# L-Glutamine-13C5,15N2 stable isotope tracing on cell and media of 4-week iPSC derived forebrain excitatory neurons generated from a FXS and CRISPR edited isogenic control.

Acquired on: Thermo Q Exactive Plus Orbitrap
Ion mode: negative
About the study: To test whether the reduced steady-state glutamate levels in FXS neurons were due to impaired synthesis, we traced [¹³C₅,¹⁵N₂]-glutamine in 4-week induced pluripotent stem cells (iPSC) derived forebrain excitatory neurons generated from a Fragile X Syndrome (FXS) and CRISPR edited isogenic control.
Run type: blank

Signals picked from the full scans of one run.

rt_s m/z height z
9 107.036 9.7e4 -
21 114.018 3.2e5 -
39 155.035 8.7e4 -
39 242.105 7.2e4 -
39 182.046 6.3e4 -
39 217.073 6.2e4 -
39 172.051 5.9e4 -
39 237.090 2.0e5 1
39 230.104 8.5e4 1
40 211.073 1.0e5 -
40 147.030 9.5e4 -
40 213.078 6.6e4 -
46 190.062 6.2e4 -
49 76.987 1.2e5 -
49 84.019 6.1e4 -
49 115.014 6.0e4 -
50 117.020 1.1e5 -
50 115.029 7.6e4 -
50 232.084 5.9e4 -
74 116.927 2.8e5 -
94 105.045 5.7e5 1
97 204.913 6.3e4 -
110 82.040 6.1e5 -
110 105.045 5.9e5 -
110 136.051 5.6e5 -
110 76.003 1.9e5 -
110 76.987 1.4e5 -
110 117.020 8.1e4 -
110 94.040 7.7e4 -
110 100.998 7.5e4 -
110 115.014 7.3e4 -
110 97.003 7.1e4 -
110 84.019 6.9e4 -
116 313.079 3.3e5 -
116 314.078 6.8e4 -
116 315.075 6.1e4 -
116 223.028 3.4e5 -
117 239.060 5.9e5 -
117 241.056 6.4e4 -
119 447.135 4.4e5 1
119 240.058 8.5e4 1
119 149.009 7.6e4 -
119 269.131 7.0e4 1
119 252.073 2.0e5 1
120 297.047 1.2e5 -
120 166.040 9.7e4 -
121 374.245 2.7e5 1
122 236.096 3.5e5 1
123 199.170 4.8e5 1
125 269.140 3.4e5 1
125 265.108 2.4e5 1
125 385.166 6.6e4 1
126 211.133 2.0e5 -
126 387.100 1.2e5 1
126 158.027 9.3e4 -
126 468.129 8.8e4 -
126 207.139 6.7e4 -
126 250.054 5.8e4 -
126 539.084 7.8e4 1
127 171.138 4.8e5 1
127 93.033 4.4e5 -
127 253.145 3.1e5 1
127 209.154 1.6e5 -
127 236.078 1.4e5 -
127 188.111 9.5e4 -
127 731.245 8.1e4 1
128 428.113 1.6e5 -
130 117.033 5.6e5 -
130 699.217 4.6e5 1
131 396.087 1.2e5 -
131 544.180 9.7e4 -
132 74.005 1.7e5 -
132 355.074 2.8e5 -
132 433.017 1.2e5 1
133 74.006 5.9e5 -
133 171.059 4.0e5 -
133 158.060 2.7e5 -
133 193.048 2.4e5 -
133 221.082 1.1e5 -
133 155.107 1.1e5 -
133 174.055 7.8e4 -
133 83.273 6.6e4 -
133 118.037 6.1e4 -
133 199.133 5.8e4 -
134 689.173 5.0e5 1
135 277.018 4.0e5 1
135 114.037 4.0e5 -
135 333.075 1.8e5 -
135 227.108 7.8e4 -
135 333.065 7.2e4 -
135 417.074 2.5e5 -
135 356.077 6.1e4 -
136 192.065 3.0e5 -
136 351.033 1.5e5 -
136 395.066 1.1e5 1
138 507.057 1.6e5 1
139 307.112 3.0e5 1
140 418.068 7.7e4 -
140 431.135 6.7e4 1
140 188.035 6.3e4 -
